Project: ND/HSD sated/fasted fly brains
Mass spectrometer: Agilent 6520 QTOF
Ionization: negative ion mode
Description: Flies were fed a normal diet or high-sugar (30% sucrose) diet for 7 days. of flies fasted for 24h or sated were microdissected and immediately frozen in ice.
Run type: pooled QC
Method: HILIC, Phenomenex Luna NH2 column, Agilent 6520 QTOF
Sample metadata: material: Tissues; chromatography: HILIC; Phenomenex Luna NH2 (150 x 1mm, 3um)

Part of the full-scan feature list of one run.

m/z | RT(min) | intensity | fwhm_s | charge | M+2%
186.994 | 20.41 | 1.3e3 | 20 | - | -
233.923 | 20.41 | 1.2e3 | 11 | - | -
198.955 | 20.41 | 9.0e2 | 8 | - | -
248.974 | 20.43 | 2.6e3 | 20 | - | -
181.012 | 20.43 | 1.3e3 | 10 | - | -
137.026 | 20.43 | 9.9e2 | 8 | - | -
210.915 | 20.44 | 2.5e3 | 23 | - | -
260.917 | 20.44 | 9.2e2 | 13 | - | -
143.108 | 20.46 | 1.0e3 | 32 | - | -
314.891 | 20.48 | 1.2e3 | 21 | - | -
141.015 | 20.48 | 1.2e3 | 15 | - | -
334.876 | 20.48 | 8.8e2 | 7 | - | -
254.957 | 20.48 | 8.2e2 | 17 | - | -
494.943 | 20.48 | 7.8e2 | 12 | - | -
394.838 | 20.48 | 7.4e2 | 11 | - | -
196.917 | 20.51 | 1.4e3 | 15 | - | -
397.863 | 20.53 | 1.5e3 | 21 | - | -
354.856 | 20.53 | 1.5e3 | 5 | - | -
380.901 | 20.53 | 7.4e2 | 30 | - | -
176.980 | 20.58 | 1.3e3 | 55 | - | -
410.818 | 20.58 | 7.3e2 | 19 | - | -
384.033 | 20.61 | 1.5e3 | 11 | - | -
385.030 | 20.61 | 8.2e2 | 12 | - | -
595.984 | 20.61 | 7.4e2 | 6 | - | -
272.089 | 20.61 | 7.4e2 | 17 | - | -
370.020 | 20.63 | 2.0e3 | 12 | 1 | -
440.026 | 20.63 | 2.0e3 | 9 | 1 | -
384.029 | 20.63 | 1.9e3 | 10 | - | -
196.922 | 20.63 | 1.4e3 | 12 | - | -
386.036 | 20.63 | 1.2e3 | 14 | - | -
273.880 | 20.63 | 9.1e2 | 8 | - | -
171.138 | 20.63 | 9.1e2 | 63 | - | -
318.885 | 20.63 | 7.3e2 | 35 | - | -
400.003 | 20.64 | 9.7e2 | 12 | - | -
338.049 | 20.64 | 8.4e2 | 8 | - | -
595.977 | 20.64 | 8.2e2 | 7 | - | -
518.006 | 20.64 | 8.1e2 | 9 | - | -
176.933 | 20.66 | 1.6e3 | 34 | - | -
291.087 | 20.69 | 8.7e2 | 7 | - | -
174.048 | 20.69 | 7.5e2 | 16 | - | -
314.895 | 20.76 | 9.7e2 | 9 | - | -
198.954 | 20.76 | 9.0e2 | 56 | - | -
212.910 | 20.79 | 1.1e3 | 46 | - | -
236.912 | 20.79 | 1.0e3 | 17 | - | -
318.889 | 20.79 | 7.4e2 | 6 | - | -
273.884 | 20.79 | 7.3e2 | 8 | - | -
358.880 | 20.81 | 1.1e3 | 26 | - | -
176.045 | 20.81 | 9.4e2 | 46 | - | -
416.959 | 20.84 | 9.3e2 | 81 | - | -
254.957 | 20.84 | 8.0e2 | 10 | - | -
256.894 | 20.88 | 7.6e2 | 6 | - | -
270.882 | 20.89 | 2.1e3 | 45 | - | -
371.867 | 20.89 | 7.8e2 | 22 | - | -
494.937 | 20.91 | 9.0e2 | 62 | - | -
276.882 | 20.91 | 7.3e2 | 15 | - | -
275.092 | 20.93 | 1.2e3 | 9 | - | -
141.016 | 20.93 | 9.6e2 | 47 | - | -
174.052 | 20.94 | 7.8e2 | 22 | - | -
288.911 | 20.96 | 1.4e3 | 28 | - | -
306.077 | 21.01 | 1.7e3 | 36 | - | -
233.043 | 21.01 | 1.0e3 | 7 | - | -
313.891 | 21.03 | 8.8e2 | 32 | - | -
236.912 | 21.04 | 7.7e2 | 24 | - | -
401.990 | 21.08 | 8.5e2 | 14 | - | -
435.086 | 21.08 | 7.6e2 | 8 | - | -
369.022 | 21.09 | 2.4e3 | 10 | 1 | -
580.969 | 21.09 | 2.0e3 | 10 | 1 | 19
384.996 | 21.09 | 1.7e3 | 10 | - | -
407.003 | 21.09 | 1.2e3 | 9 | - | -
658.944 | 21.09 | 1.1e3 | 9 | - | -
562.961 | 21.09 | 8.9e2 | 9 | 1 | -
259.921 | 21.11 | 1.4e3 | 86 | - | -
260.917 | 21.11 | 1.2e3 | 34 | - | -
598.981 | 21.11 | 8.7e2 | 11 | - | -
413.876 | 21.13 | 7.4e2 | 7 | - | -
256.898 | 21.14 | 9.5e2 | 25 | - | -
272.881 | 21.16 | 2.2e3 | 27 | - | -
246.062 | 21.16 | 8.7e2 | 10 | - | -
353.858 | 21.16 | 8.2e2 | 85 | - | -
415.874 | 21.16 | 7.8e2 | 24 | - | -
248.975 | 21.19 | 1.2e3 | 14 | - | -
158.082 | 21.19 | 7.2e2 | 8 | - | -
594.772 | 21.23 | 8.9e2 | 24 | - | -
533.812 | 21.23 | 8.0e2 | 20 | - | -
254.957 | 21.24 | 1.1e3 | 23 | - | -
123.035 | 21.24 | 7.2e2 | 4 | - | -
390.865 | 21.28 | 1.3e3 | 34 | - | -
311.901 | 21.28 | 1.1e3 | 41 | - | -
288.909 | 21.29 | 1.8e3 | 29 | - | -
354.854 | 21.29 | 1.4e3 | 38 | - | -
311.904 | 21.29 | 1.2e3 | 38 | - | -
235.917 | 21.29 | 7.3e2 | 35 | - | -
430.835 | 21.31 | 1.4e3 | 75 | - | -
457.833 | 21.31 | 8.2e2 | 53 | - | -
519.849 | 21.31 | 7.7e2 | 49 | - | -
150.934 | 21.33 | 1.4e3 | 7 | - | -
196.913 | 21.33 | 1.1e3 | 11 | - | -
137.027 | 21.34 | 1.3e3 | 14 | - | -
176.977 | 21.36 | 1.0e3 | 13 | - | -
601.321 | 21.36 | 9.3e2 | 10 | - | -
275.016 | 21.38 | 1.8e3 | 10 | - | -
364.890 | 21.39 | 1.1e3 | 29 | - | -
329.032 | 21.39 | 8.2e2 | 36 | - | -
416.868 | 21.39 | 7.9e2 | 27 | - | -
366.890 | 21.39 | 7.5e2 | 11 | - | -
208.070 | 21.41 | 8.0e2 | 47 | - | -
283.262 | 21.43 | 8.8e2 | 83 | - | -
431.839 | 21.43 | 7.5e2 | 23 | - | -
270.881 | 21.44 | 2.4e3 | 57 | - | -
364.886 | 21.44 | 1.1e3 | 9 | - | -
350.853 | 21.44 | 1.1e3 | 22 | - | -
212.914 | 21.44 | 1.1e3 | 18 | - | -
371.866 | 21.44 | 8.4e2 | 40 | - | -
208.934 | 21.46 | 2.4e3 | 48 | - | -
248.972 | 21.46 | 1.2e3 | 31 | - | -
272.879 | 21.48 | 2.0e3 | 9 | - | -
318.887 | 21.48 | 1.2e3 | 53 | - | -
260.919 | 21.48 | 1.1e3 | 14 | - | -
457.830 | 21.48 | 9.0e2 | 20 | - | -
288.912 | 21.51 | 1.7e3 | 16 | - | -
364.891 | 21.53 | 1.0e3 | 9 | - | -
432.827 | 21.53 | 7.3e2 | 22 | - | -
415.869 | 21.54 | 8.3e2 | 6 | - | -
371.871 | 21.54 | 8.1e2 | 22 | - | -
126.057 | 21.56 | 1.5e3 | 8 | - | -
214.919 | 21.58 | 1.7e3 | 9 | - | -
594.780 | 21.58 | 9.1e2 | 49 | - | -
82.068 | 21.59 | 7.8e2 | 9 | - | -
742.067 | 21.61 | 7.4e2 | 10 | - | -
379.908 | 21.64 | 7.6e2 | 72 | - | -
431.110 | 21.66 | 8.0e2 | 13 | - | -
89.043 | 21.68 | 9.9e2 | 13 | - | -
254.957 | 21.68 | 9.7e2 | 20 | - | -
293.998 | 21.68 | 9.1e2 | 7 | - | -
371.974 | 21.69 | 1.6e3 | 17 | - | -
373.971 | 21.69 | 1.6e3 | 13 | - | -
90.019 | 21.69 | 1.4e3 | 9 | - | -
458.966 | 21.69 | 8.9e2 | 18 | - | -
111.009 | 21.71 | 2.7e3 | 12 | - | -
417.097 | 21.71 | 2.4e3 | 14 | - | -
508.949 | 21.71 | 1.7e3 | 11 | - | -
198.953 | 21.71 | 1.3e3 | 9 | - | -
71.033 | 21.71 | 8.7e2 | 11 | - | -
168.963 | 21.71 | 7.3e2 | 46 | - | -
152.045 | 21.73 | 1.8e3 | 11 | - | -
534.943 | 21.73 | 1.7e3 | 28 | - | -
450.947 | 21.73 | 1.3e3 | 20 | 1 | -
234.993 | 21.73 | 1.2e3 | 9 | - | -
431.115 | 21.73 | 1.0e3 | 13 | - | -
293.994 | 21.73 | 9.4e2 | 13 | - | -
374.970 | 21.73 | 7.4e2 | 12 | - | -
455.970 | 21.74 | 1.5e3 | 17 | - | -
129.019 | 21.74 | 1.1e3 | 19 | - | -
161.019 | 21.74 | 1.1e3 | 10 | - | -
329.029 | 21.74 | 7.2e2 | 26 | - | -
457.968 | 21.78 | 1.4e3 | 15 | - | -
176.980 | 21.78 | 1.2e3 | 16 | - | -
380.903 | 21.78 | 1.1e3 | 62 | - | -
122.967 | 21.78 | 7.4e2 | 36 | - | -
255.233 | 21.83 | 1.3e3 | 72 | - | -
350.851 | 21.83 | 9.1e2 | 20 | - | -
318.889 | 21.86 | 1.4e3 | 10 | - | -
176.931 | 21.88 | 1.7e3 | 48 | - | -
94.981 | 21.88 | 1.0e3 | 33 | - | -
311.901 | 21.88 | 9.5e2 | 10 | - | -
167.024 | 21.89 | 1.2e3 | 32 | - | -
184.985 | 21.93 | 1.4e3 | 17 | - | -
186.979 | 21.93 | 1.3e3 | 17 | - | -
996.011 | 21.93 | 1.3e3 | 105 | - | -
275.879 | 21.93 | 7.4e2 | 19 | - | -
339.892 | 21.93 | 7.3e2 | 18 | - | -
957.973 | 21.94 | 2.4e3 | 24 | - | -
330.903 | 21.94 | 1.4e3 | 10 | - | -
1002.924 | 21.94 | 1.4e3 | 17 | - | -
1000.925 | 21.94 | 1.4e3 | 20 | - | -
1030.014 | 21.94 | 1.3e3 | 14 | - | -
691.975 | 21.94 | 1.2e3 | 16 | - | -
807.990 | 21.94 | 7.3e2 | 17 | - | -
288.911 | 21.96 | 1.7e3 | 14 | - | -
430.831 | 21.96 | 1.5e3 | 17 | - | -
123.035 | 21.96 | 7.4e2 | 52 | - | -
432.832 | 21.98 | 1.0e3 | 45 | - | -
248.973 | 21.98 | 9.1e2 | 15 | - | -
138.939 | 21.99 | 1.9e3 | 137 | - | -
198.955 | 21.99 | 9.0e2 | 32 | - | -
98.953 | 22.01 | 1.5e3 | 324 | - | -
296.883 | 22.01 | 7.8e2 | 9 | - | -
442.871 | 22.01 | 7.8e2 | 30 | - | -
413.875 | 22.01 | 7.5e2 | 7 | - | -
343.999 | 22.03 | 9.0e2 | 10 | - | -
287.911 | 22.03 | 7.7e2 | 13 | - | -
176.931 | 22.04 | 1.6e3 | 25 | - | -
416.872 | 22.04 | 9.5e2 | 37 | - | -
283.265 | 22.04 | 8.3e2 | 10 | - | -
330.898 | 22.06 | 1.4e3 | 8 | - | -
254.955 | 22.06 | 9.1e2 | 26 | - | -
364.889 | 22.08 | 1.3e3 | 27 | - | -
350.852 | 22.09 | 8.6e2 | 35 | - | -
314.897 | 22.11 | 1.2e3 | 8 | - | -
212.912 | 22.13 | 1.3e3 | 47 | - | -
287.909 | 22.19 | 1.1e3 | 12 | - | -
311.900 | 22.19 | 1.1e3 | 12 | - | -
497.900 | 22.19 | 1.0e3 | 13 | - | -
314.892 | 22.19 | 8.8e2 | 9 | - | -
383.899 | 22.19 | 8.3e2 | 13 | - | -
479.887 | 22.21 | 2.4e3 | 10 | - | -
461.877 | 22.21 | 9.3e2 | 8 | - | -
78.960 | 22.23 | 2.4e3 | 13 | - | -
149.968 | 22.23 | 2.1e3 | 11 | - | -
557.864 | 22.23 | 8.4e2 | 11 | - | -
442.868 | 22.24 | 1.1e3 | 36 | - | -
419.921 | 22.24 | 9.4e2 | 11 | - | -
253.020 | 22.24 | 7.6e2 | 61 | - | -
330.902 | 22.26 | 1.4e3 | 16 | - | -
235.919 | 22.26 | 8.0e2 | 25 | - | -
956.976 | 22.28 | 1.1e3 | 37 | - | -
456.962 | 22.33 | 9.7e2 | 6 | - | -
330.898 | 22.34 | 1.3e3 | 18 | - | -
353.855 | 22.34 | 1.0e3 | 56 | - | -
176.977 | 22.34 | 9.6e2 | 48 | - | -
332.889 | 22.34 | 8.7e2 | 10 | - | -
186.978 | 22.36 | 1.3e3 | 12 | - | -
372.966 | 22.38 | 9.8e2 | 19 | - | -
520.846 | 22.38 | 8.1e2 | 33 | - | -
358.880 | 22.39 | 1.3e3 | 95 | - | -
301.013 | 22.39 | 1.1e3 | 16 | - | -
121.130 | 22.44 | 1.3e3 | 118 | - | -
339.896 | 22.46 | 1.0e3 | 23 | - | -
287.911 | 22.48 | 1.0e3 | 21 | - | -
373.858 | 22.49 | 7.4e2 | 6 | - | -
657.786 | 22.51 | 8.6e2 | 25 | - | -
596.813 | 22.53 | 7.8e2 | 5 | - | -
366.887 | 22.53 | 7.4e2 | 11 | - | -
276.931 | 22.53 | 7.3e2 | 44 | - | -
364.888 | 22.54 | 1.4e3 | 57 | - | -
186.975 | 22.54 | 1.3e3 | 8 | - | -
983.999 | 22.54 | 7.9e2 | 48 | - | -
285.047 | 22.54 | 7.6e2 | 32 | - | -
138.937 | 22.56 | 2.0e3 | 19 | - | -
293.889 | 22.58 | 2.5e3 | 10 | - | -
330.904 | 22.58 | 1.5e3 | 10 | - | -
248.972 | 22.59 | 7.6e2 | 33 | - | -
657.793 | 22.61 | 8.1e2 | 32 | - | -
259.921 | 22.63 | 1.7e3 | 59 | - | -
155.060 | 22.63 | 1.2e3 | 120 | - | -
283.265 | 22.63 | 7.7e2 | 43 | - | -
691.975 | 22.64 | 9.2e2 | 130 | - | -
442.866 | 22.64 | 9.1e2 | 9 | - | -
499.845 | 22.64 | 7.3e2 | 7 | - | -
1041.040 | 22.66 | 1.9e3 | 9 | - | -
150.939 | 22.66 | 1.3e3 | 27 | - | -
255.230 | 22.66 | 1.0e3 | 12 | - | -
306.077 | 22.66 | 8.7e2 | 31 | - | -
657.786 | 22.66 | 7.7e2 | 13 | - | -
450.831 | 22.66 | 7.5e2 | 30 | - | -
285.053 | 22.68 | 9.1e2 | 6 | - | -
554.812 | 22.68 | 8.0e2 | 10 | - | -
165.135 | 22.69 | 9.9e2 | 40 | - | -
1002.928 | 22.69 | 9.5e2 | 12 | - | -
343.995 | 22.71 | 2.0e3 | 71 | - | -
612.785 | 22.71 | 9.8e2 | 47 | - | -
553.816 | 22.73 | 9.2e2 | 34 | - | -
372.969 | 22.74 | 8.0e2 | 10 | - | -
350.850 | 22.74 | 7.9e2 | 10 | - | -
550.766 | 22.74 | 7.5e2 | 9 | - | -
440.040 | 22.76 | 2.4e3 | 12 | - | -
252.923 | 22.76 | 2.0e3 | 209 | - | -
519.018 | 22.76 | 1.4e3 | 13 | - | -
455.834 | 22.76 | 1.1e3 | 33 | - | -
499.837 | 22.76 | 9.8e2 | 33 | - | -
439.039 | 22.76 | 7.4e2 | 11 | - | -
390.866 | 22.78 | 1.6e3 | 129 | - | -
503.998 | 22.78 | 1.4e3 | 10 | - | -
314.894 | 22.78 | 1.3e3 | 34 | - | -
448.002 | 22.78 | 1.3e3 | 14 | - | -
291.085 | 22.78 | 1.2e3 | 7 | - | -
463.981 | 22.78 | 9.8e2 | 7 | - | -
301.012 | 22.78 | 8.4e2 | 31 | - | -
255.233 | 22.79 | 1.0e3 | 21 | - | -
313.895 | 22.79 | 9.3e2 | 27 | - | -
463.019 | 22.79 | 8.4e2 | 11 | - | -
478.991 | 22.79 | 7.7e2 | 12 | - | -
176.978 | 22.81 | 1.2e3 | 24 | - | -
373.857 | 22.81 | 7.8e2 | 17 | - | -
408.878 | 22.81 | 7.7e2 | 19 | - | -
196.904 | 22.83 | 1.6e3 | 27 | - | -
196.932 | 22.83 | 1.0e3 | 16 | - | -
175.955 | 22.83 | 9.0e2 | 37 | - | -
551.808 | 22.83 | 7.5e2 | 19 | - | -
358.877 | 22.84 | 1.4e3 | 24 | - | -
554.815 | 22.84 | 9.1e2 | 72 | - | -
295.886 | 22.84 | 7.7e2 | 23 | - | -
516.804 | 22.84 | 7.3e2 | 17 | - | -
330.899 | 22.86 | 1.5e3 | 14 | - | -
560.806 | 22.86 | 7.8e2 | 33 | - | -
392.855 | 22.88 | 8.0e2 | 31 | - | -
956.976 | 22.89 | 1.1e3 | 34 | - | -
270.930 | 22.89 | 9.4e2 | 16 | - | -
537.804 | 22.89 | 8.7e2 | 42 | - | -
276.880 | 22.89 | 8.0e2 | 24 | - | -
415.870 | 22.93 | 1.3e3 | 15 | - | -
306.077 | 22.93 | 9.6e2 | 53 | - | -
176.982 | 22.94 | 1.2e3 | 8 | - | -
186.977 | 22.94 | 1.2e3 | 31 | - | -
254.953 | 22.94 | 1.0e3 | 13 | - | -
553.817 | 22.94 | 9.9e2 | 30 | - | -
176.931 | 22.96 | 1.9e3 | 48 | - | -
255.090 | 22.96 | 7.7e2 | 11 | - | -
216.919 | 22.96 | 7.2e2 | 8 | - | -
283.265 | 22.98 | 7.7e2 | 18 | - | -
344.069 | 22.99 | 9.4e2 | 20 | - | -
343.073 | 23.01 | 2.4e3 | 29 | - | -
517.037 | 23.03 | 2.7e3 | 23 | - | -
272.881 | 23.03 | 1.6e3 | 26 | - | -
176.934 | 23.03 | 1.5e3 | 12 | - | -
339.895 | 23.03 | 9.3e2 | 48 | - | -
595.014 | 23.03 | 8.6e2 | 19 | - | -
657.795 | 23.03 | 7.2e2 | 12 | - | -
350.854 | 23.06 | 9.4e2 | 13 | - | -
416.870 | 23.09 | 1.6e3 | 72 | - | -
196.905 | 23.09 | 1.5e3 | 5 | - | -
537.808 | 23.09 | 1.0e3 | 42 | - | -
276.926 | 23.09 | 8.6e2 | 29 | - | -
150.939 | 23.13 | 1.3e3 | 9 | - | -
595.795 | 23.13 | 7.5e2 | 13 | - | -
354.856 | 23.16 | 1.3e3 | 29 | - | -
255.236 | 23.16 | 8.3e2 | 14 | - | -
314.887 | 23.18 | 1.3e3 | 6 | - | -
174.056 | 23.18 | 8.3e2 | 5 | - | -
253.022 | 23.18 | 7.5e2 | 8 | - | -
380.904 | 23.19 | 1.8e3 | 83 | - | -
413.826 | 23.19 | 1.3e3 | 11 | - | -
235.918 | 23.19 | 9.0e2 | 43 | - | -
550.771 | 23.19 | 8.5e2 | 46 | - | -
345.008 | 23.21 | 2.0e3 | 14 | - | -
612.783 | 23.21 | 1.1e3 | 16 | - | -
350.858 | 23.21 | 8.0e2 | 11 | - | -
338.986 | 23.23 | 2.3e3 | 14 | - | -
276.880 | 23.23 | 7.6e2 | 18 | - | -
276.928 | 23.24 | 9.0e2 | 13 | - | -
372.965 | 23.24 | 8.1e2 | 29 | - | -
254.956 | 23.26 | 1.2e3 | 23 | - | -
374.858 | 23.26 | 1.1e3 | 9 | - | -
339.898 | 23.26 | 8.5e2 | 12 | - | -
501.837 | 23.28 | 1.0e3 | 51 | - | -
168.963 | 23.28 | 7.7e2 | 39 | - | -
143.108 | 23.28 | 7.6e2 | 38 | - | -
330.903 | 23.29 | 1.9e3 | 73 | - | -
236.912 | 23.29 | 8.9e2 | 10 | - | -
580.815 | 23.31 | 1.6e3 | 52 | - | -
198.954 | 23.31 | 1.1e3 | 80 | - | -
296.882 | 23.31 | 7.6e2 | 15 | - | -
254.907 | 23.33 | 1.9e3 | 105 | 1 | -
560.805 | 23.33 | 1.0e3 | 54 | - | -
276.880 | 23.33 | 8.6e2 | 37 | - | -
196.909 | 23.34 | 1.7e3 | 13 | - | -
343.993 | 23.34 | 1.4e3 | 11 | - | -
314.893 | 23.34 | 1.3e3 | 16 | - | -
655.795 | 23.34 | 8.3e2 | 43 | - | -
275.886 | 23.34 | 7.9e2 | 8 | - | -
595.788 | 23.34 | 7.6e2 | 7 | - | -
672.751 | 23.34 | 7.2e2 | 63 | - | -
372.863 | 23.36 | 2.3e3 | 88 | - | -
374.855 | 23.36 | 1.4e3 | 126 | - | -
372.970 | 23.36 | 9.1e2 | 28 | - | -
734.768 | 23.38 | 1.1e3 | 96 | - | -
287.909 | 23.38 | 8.9e2 | 13 | - | -
150.937 | 23.39 | 1.7e3 | 94 | - | -
196.905 | 23.39 | 1.7e3 | 14 | - | -
358.880 | 23.39 | 1.6e3 | 69 | - | -
165.135 | 23.39 | 8.3e2 | 124 | - | -
502.833 | 23.39 | 7.5e2 | 15 | - | -
197.042 | 23.41 | 2.0e3 | 15 | - | -
379.908 | 23.41 | 9.3e2 | 22 | - | -
208.067 | 23.41 | 7.8e2 | 11 | - | -
270.931 | 23.43 | 1.1e3 | 14 | - | -
295.885 | 23.43 | 8.5e2 | 10 | - | -
260.513 | 23.43 | 7.5e2 | 11 | - | -
176.983 | 23.44 | 1.1e3 | 10 | - | -
208.071 | 23.44 | 9.4e2 | 41 | - | -
211.918 | 23.44 | 9.0e2 | 11 | - | -
271.880 | 23.44 | 7.6e2 | 74 | - | -
432.829 | 23.46 | 1.2e3 | 105 | - | -
174.061 | 23.46 | 8.9e2 | 11 | - | -
462.067 | 23.48 | 2.3e3 | 11 | - | -
308.506 | 23.48 | 1.6e3 | 14 | 2 | -
276.934 | 23.48 | 9.3e2 | 10 | - | -
253.019 | 23.48 | 7.4e2 | 33 | - | -
175.955 | 23.48 | 7.4e2 | 21 | - | -
235.921 | 23.48 | 7.2e2 | 16 | - | -
371.870 | 23.49 | 1.1e3 | 8 | - | -
595.784 | 23.49 | 9.8e2 | 5 | - | -
171.140 | 23.49 | 8.5e2 | 29 | - | -
138.938 | 23.51 | 1.8e3 | 208 | - | -
516.800 | 23.51 | 8.1e2 | 9 | - | -
259.923 | 23.53 | 1.7e3 | 11 | - | -
152.932 | 23.53 | 1.1e3 | 88 | - | -
492.798 | 23.53 | 7.7e2 | 36 | - | -
214.914 | 23.56 | 2.4e3 | 109 | - | -
536.807 | 23.56 | 2.3e3 | 79 | - | -
